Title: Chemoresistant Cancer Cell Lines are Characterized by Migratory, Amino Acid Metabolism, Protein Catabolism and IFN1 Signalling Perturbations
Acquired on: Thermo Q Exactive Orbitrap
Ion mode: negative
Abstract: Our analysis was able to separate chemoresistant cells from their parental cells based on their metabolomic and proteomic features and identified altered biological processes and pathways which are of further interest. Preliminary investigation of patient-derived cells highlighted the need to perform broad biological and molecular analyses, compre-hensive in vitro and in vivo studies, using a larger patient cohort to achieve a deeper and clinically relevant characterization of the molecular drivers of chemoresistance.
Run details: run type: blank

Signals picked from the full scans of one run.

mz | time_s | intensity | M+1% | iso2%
139.975 | 1110 | 1.5e7 | - | -
94.980 | 1110 | 2.3e6 | - | -
95.985 | 1111 | 7.5e6 | - | -
358.798 | 1112 | 1.2e6 | - | -
123.902 | 1114 | 9.9e6 | - | -
125.899 | 1114 | 6.4e6 | - | -
374.772 | 1114 | 4.6e6 | - | -
536.729 | 1114 | 3.1e6 | - | -
260.905 | 1115 | 8.3e6 | - | -
474.728 | 1115 | 1.5e6 | - | -
127.897 | 1115 | 1.4e6 | - | -
598.730 | 1115 | 1.4e6 | - | -
294.825 | 1115 | 1.2e6 | - | -
160.949 | 1116 | 4.6e7 | - | -
116.959 | 1116 | 4.0e7 | - | -
198.905 | 1116 | 1.7e7 | 3 | 14
298.861 | 1116 | 8.4e6 | - | -
216.915 | 1116 | 4.8e6 | - | -
438.771 | 1116 | 2.6e6 | - | -
360.861 | 1116 | 2.4e6 | - | -
276.853 | 1116 | 1.4e6 | - | -
420.799 | 1116 | 1.2e6 | - | -
430.738 | 1117 | 1.7e6 | - | -
141.973 | 1117 | 1.2e6 | - | -
130.087 | 1118 | 1.1e6 | - | -
118.957 | 1118 | 3.0e6 | - | -
500.771 | 1118 | 1.0e6 | - | -
236.861 | 1119 | 3.6e7 | 3 | -
336.817 | 1119 | 1.1e7 | 5 | 30
154.915 | 1119 | 7.8e6 | 2 | -
398.817 | 1119 | 6.1e6 | 6 | 33
512.683 | 1119 | 1.2e6 | - | -
638.683 | 1119 | 9.7e5 | - | -
674.640 | 1119 | 9.2e5 | - | -
436.773 | 1120 | 6.7e6 | - | -
254.872 | 1120 | 2.8e6 | - | -
498.773 | 1120 | 2.3e6 | - | -
636.685 | 1120 | 1.6e6 | - | -
161.952 | 1120 | 1.2e6 | - | -
177.931 | 1121 | 2.1e6 | 7 | 15
538.727 | 1121 | 1.3e6 | - | -
292.827 | 1123 | 4.5e6 | - | -
262.903 | 1123 | 1.3e6 | - | -
156.913 | 1123 | 1.2e6 | - | -
238.859 | 1124 | 7.2e6 | 4 | -
162.947 | 1124 | 3.4e6 | - | -
300.859 | 1124 | 1.9e6 | - | -
376.770 | 1124 | 1.6e6 | - | -
95.985 | 1130 | 7.1e6 | - | -
132.868 | 1135 | 2.4e7 | - | -
136.862 | 1135 | 9.7e6 | - | -
95.985 | 1138 | 6.1e6 | - | -
94.980 | 1151 | 2.1e6 | - | -
95.985 | 1153 | 4.6e6 | - | -
94.980 | 1166 | 2.0e6 | - | -
94.980 | 1170 | 2.0e6 | - | -
94.980 | 1177 | 2.0e6 | - | -
94.980 | 1181 | 2.0e6 | - | -
100.985 | 1185 | 1.7e6 | - | -
234.761 | 1194 | 1.1e7 | - | -
96.935 | 1197 | 9.8e5 | - | -
232.763 | 1207 | 1.6e7 | - | -
230.766 | 1207 | 8.9e6 | - | -
236.759 | 1207 | 4.3e6 | - | -
94.980 | 1208 | 2.0e6 | - | -
212.800 | 1210 | 2.6e6 | - | -
94.980 | 1213 | 2.0e6 | - | -
100.985 | 1214 | 1.4e6 | - | -
96.935 | 1219 | 1.2e6 | - | -
214.798 | 1221 | 4.1e6 | - | -
94.980 | 1222 | 2.0e6 | - | -
96.935 | 1224 | 1.1e6 | - | -
216.795 | 1226 | 2.3e6 | - | -
96.935 | 1229 | 1.2e6 | - | -
94.980 | 1230 | 1.9e6 | - | -
201.149 | 1230 | 1.6e6 | - | -
332.659 | 1231 | 2.3e6 | - | -
330.662 | 1231 | 2.0e6 | - | -
100.985 | 1231 | 1.5e6 | - | -
334.657 | 1231 | 1.4e6 | - | -
96.935 | 1234 | 1.1e6 | - | -
100.985 | 1238 | 1.4e6 | - | -
100.985 | 1244 | 1.3e6 | - | -
96.969 | 1249 | 9.9e5 | - | -
96.935 | 1251 | 9.7e5 | - | -
96.969 | 1256 | 1.2e6 | - | -
105.936 | 1266 | 9.8e5 | - | -
96.969 | 1295 | 1.7e6 | - | -
96.969 | 1299 | 1.8e6 | - | -
96.969 | 1303 | 2.0e6 | - | -
100.985 | 1304 | 9.9e5 | - | -
96.969 | 1311 | 2.2e6 | - | -
96.969 | 1319 | 2.3e6 | - | -
96.969 | 1328 | 2.4e6 | - | -
96.969 | 1340 | 2.6e6 | - | -
94.980 | 1341 | 1.7e6 | - | -
96.969 | 1344 | 2.4e6 | - | -
94.980 | 1345 | 1.5e6 | - | -
96.969 | 1354 | 2.3e6 | - | -
96.969 | 1372 | 2.2e6 | - | -
96.969 | 1386 | 2.1e6 | - | -
96.969 | 1401 | 1.9e6 | - | -
96.969 | 1404 | 2.0e6 | - | -
89.024 | 1413 | 9.3e5 | - | -
94.980 | 1428 | 1.3e6 | - | -
332.659 | 1428 | 1.0e6 | - | -
89.024 | 1429 | 9.4e5 | - | -
96.969 | 1432 | 1.9e6 | - | -
96.969 | 1441 | 1.8e6 | - | -
96.969 | 1446 | 1.8e6 | - | -
96.969 | 1453 | 1.8e6 | - | -
96.969 | 1474 | 1.8e6 | - | -
89.024 | 1483 | 9.6e5 | - | -
96.969 | 1484 | 1.7e6 | - | -
96.969 | 1494 | 1.6e6 | - | -
89.024 | 1502 | 9.9e5 | - | -
96.969 | 1530 | 1.3e6 | - | -
94.980 | 1538 | 9.5e5 | - | -
94.980 | 1554 | 9.7e5 | - | -
89.024 | 1558 | 1.0e6 | - | -
134.865 | 1619 | 6.0e6 | - | -
132.868 | 1619 | 5.6e6 | - | -
136.863 | 1619 | 2.1e6 | - | -
214.832 | 1620 | 9.6e6 | 2 | 39
212.834 | 1620 | 7.9e6 | 2 | -
123.902 | 1620 | 7.6e6 | 1 | 68
170.833 | 1620 | 6.5e6 | - | -
223.798 | 1620 | 5.3e6 | 1 | 56
312.730 | 1620 | 5.1e6 | 3 | 76
172.830 | 1620 | 4.9e6 | - | -
168.836 | 1620 | 4.2e6 | - | -
172.958 | 1620 | 4.1e6 | - | -
221.800 | 1620 | 3.4e6 | - | -
310.733 | 1620 | 2.5e6 | - | -
208.934 | 1620 | 2.5e6 | - | -
174.828 | 1620 | 2.3e6 | - | -
316.726 | 1620 | 1.6e6 | - | -
127.897 | 1620 | 1.0e6 | - | -
210.931 | 1620 | 9.2e5 | - | -
303.765 | 1621 | 4.4e6 | 4 | 60
401.663 | 1621 | 1.7e6 | - | -
403.661 | 1621 | 1.7e6 | - | -
405.658 | 1621 | 9.2e5 | - | -
169.834 | 1622 | 3.7e6 | - | -
167.836 | 1622 | 2.5e6 | - | -
171.831 | 1622 | 1.9e6 | - | -
170.997 | 1622 | 1.2e6 | - | -
301.767 | 1623 | 2.6e6 | 4 | -
171.139 | 1623 | 1.0e6 | 11 | -
130.931 | 1624 | 1.7e6 | - | -
392.697 | 1624 | 1.6e6 | - | -
394.695 | 1624 | 1.6e6 | - | -
252.924 | 1624 | 1.4e6 | - | -
94.980 | 1625 | 3.5e7 | 0 | 4
174.947 | 1625 | 2.8e6 | - | -
328.924 | 1625 | 1.9e6 | 14 | -
406.901 | 1625 | 1.8e6 | 23 | -
95.980 | 1625 | 1.7e6 | - | -
250.947 | 1626 | 1.8e6 | - | -
408.891 | 1626 | 9.6e5 | - | -
96.969 | 1627 | 1.1e7 | - | -
308.057 | 1627 | 1.3e6 | - | -
194.946 | 1627 | 1.1e6 | - | -
94.993 | 1628 | 2.2e6 | - | -
172.970 | 1628 | 2.0e6 | - | -
166.054 | 1630 | 1.2e7 | - | -
89.024 | 1630 | 1.1e6 | - | -
94.993 | 1633 | 2.3e6 | - | -
114.936 | 1634 | 2.7e7 | 3 | 51
549.305 | 1634 | 2.4e6 | 24 | 8
294.799 | 1635 | 5.6e6 | 6 | 45
385.730 | 1635 | 1.1e6 | - | -
203.869 | 1636 | 1.5e7 | 3 | 95
292.801 | 1636 | 4.0e6 | - | -
207.865 | 1636 | 3.0e6 | - | -
288.156 | 1636 | 1.4e6 | - | -
199.170 | 1638 | 2.0e7 | 16 | -
775.472 | 1639 | 1.5e6 | 42 | 13
381.734 | 1639 | 9.4e5 | - | -
105.936 | 1640 | 2.0e6 | - | -
286.238 | 1642 | 1.1e6 | - | -
235.170 | 1643 | 1.8e6 | 19 | -
286.177 | 1643 | 1.1e6 | - | -
235.121 | 1643 | 1.3e6 | 18 | -
292.191 | 1643 | 1.1e6 | - | -
182.009 | 1644 | 1.3e6 | - | -
309.173 | 1645 | 2.7e6 | - | -
269.248 | 1645 | 2.1e6 | - | -
221.154 | 1645 | 1.3e6 | - | -
189.131 | 1645 | 1.2e6 | - | -
227.201 | 1646 | 4.6e7 | 16 | 1
255.232 | 1646 | 3.9e7 | 18 | 2
739.496 | 1646 | 3.3e7 | 43 | 12
677.495 | 1646 | 1.8e7 | 42 | 9
265.147 | 1646 | 5.0e6 | 15 | -
213.186 | 1646 | 2.2e6 | 17 | -
353.199 | 1646 | 1.9e6 | 27 | -
383.732 | 1646 | 1.9e6 | - | -
237.124 | 1646 | 1.5e6 | - | -
281.248 | 1646 | 1.1e6 | 25 | -
